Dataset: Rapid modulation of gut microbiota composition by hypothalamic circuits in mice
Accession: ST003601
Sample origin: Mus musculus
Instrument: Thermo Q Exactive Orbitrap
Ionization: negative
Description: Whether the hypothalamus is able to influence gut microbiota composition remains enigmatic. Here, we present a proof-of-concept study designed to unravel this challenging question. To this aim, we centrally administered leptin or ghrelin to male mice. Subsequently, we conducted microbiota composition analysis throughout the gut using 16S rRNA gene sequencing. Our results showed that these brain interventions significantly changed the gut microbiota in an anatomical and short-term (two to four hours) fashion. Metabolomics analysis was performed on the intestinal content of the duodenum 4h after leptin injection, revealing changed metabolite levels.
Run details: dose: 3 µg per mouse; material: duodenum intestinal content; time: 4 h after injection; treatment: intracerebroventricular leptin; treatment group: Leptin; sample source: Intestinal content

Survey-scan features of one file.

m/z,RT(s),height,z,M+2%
164.0479,787,2.5e4,-,-
255.0294,790,3.0e5,-,-
116.0730,790,2.8e5,-,-
149.0470,790,2.6e5,-,-
88.0412,790,2.1e5,-,-
219.0149,790,2.0e5,-,-
129.9770,790,1.9e5,-,-
196.0551,790,1.9e5,-,-
268.0786,790,1.7e5,-,-
147.0310,790,1.6e5,-,-
232.9446,790,1.6e5,-,-
160.0449,790,1.4e5,-,-
137.1058,790,1.1e5,-,-
154.9294,790,9.7e4,-,-
177.0414,790,9.6e4,-,-
239.0776,790,9.1e4,-,-
116.9299,790,8.1e4,-,-
210.0705,790,6.4e4,-,-
413.1794,790,5.9e4,-,-
103.0048,790,5.3e4,-,-
118.0242,790,5.1e4,-,-
236.0053,790,5.0e4,-,-
224.0417,790,4.5e4,-,-
321.0877,790,3.9e4,-,-
121.0056,790,3.7e4,-,-
246.1096,793,5.6e5,-,-
148.0450,793,5.2e5,-,-
202.0842,793,2.3e5,-,-
309.1052,793,2.0e5,-,-
235.9539,793,1.7e5,-,-
182.9977,793,1.2e5,-,-
229.0049,793,1.0e5,-,-
145.0518,793,8.1e4,-,-
157.9773,793,7.6e4,-,-
203.9373,793,6.4e4,-,-
311.2229,793,5.0e4,-,-
208.9351,793,4.5e4,-,-
129.0321,793,3.5e4,-,-
178.9737,793,2.9e4,-,-
267.1461,797,8.8e5,-,-
306.1307,797,1.1e5,-,-
317.1103,797,9.8e4,-,-
112.0247,797,9.6e4,-,-
159.9731,797,6.1e4,-,-
119.9483,797,5.7e4,-,-
205.0360,797,4.7e4,-,-
73.0296,797,4.3e4,-,-
182.9863,800,3.0e5,-,-
258.0384,800,1.5e5,-,-
371.2668,800,1.0e5,-,-
400.2791,800,8.5e4,-,-
291.9431,800,5.7e4,-,-
92.0351,800,5.1e4,-,-
178.9782,800,3.9e4,-,-
135.0519,803,4.2e4,-,-
224.0782,803,3.6e4,-,-
160.0416,803,3.5e4,-,-
354.0728,806,2.9e5,-,-
271.2277,806,4.0e4,-,-
576.1942,806,3.7e4,-,-
370.0887,809,3.5e5,-,-
292.0721,809,3.4e5,-,-
319.0911,809,3.1e5,-,-
75.5269,809,2.4e5,-,-
78.9581,809,1.6e5,-,-
294.0697,809,1.3e5,-,-
333.0595,809,1.2e5,-,-
90.9938,809,1.1e5,-,-
447.0935,809,9.2e4,-,-
627.1929,809,7.3e4,-,-
222.0270,809,4.0e4,-,-
273.0201,813,6.5e5,-,-
91.0276,813,3.8e5,-,-
386.0334,813,2.0e5,-,-
317.0102,813,1.3e5,-,-
255.0099,813,1.2e5,-,-
118.0061,813,3.7e4,-,-
161.0579,816,8.2e5,-,-
90.9802,816,2.8e5,-,-
366.2149,816,1.5e5,-,-
138.9860,816,8.5e4,-,-
420.1737,816,7.8e4,-,-
96.9704,819,6.5e5,-,-
202.0841,819,3.4e5,-,-
102.0206,819,2.0e5,-,-
116.0367,819,1.9e5,-,-
262.1043,819,1.9e5,-,-
187.9425,819,1.4e5,-,-
303.1307,819,1.0e5,-,-
172.0989,819,7.0e4,-,-
188.9825,819,5.0e4,-,-
173.0829,819,3.7e4,-,-
200.0937,819,3.4e4,-,-
132.0137,819,2.9e4,-,-
199.1096,819,2.8e4,-,-
273.1202,822,6.2e5,-,-
606.0741,822,4.2e5,-,-
175.0257,822,2.3e5,-,-
165.0424,822,1.8e5,-,-
255.0294,822,1.4e5,-,-
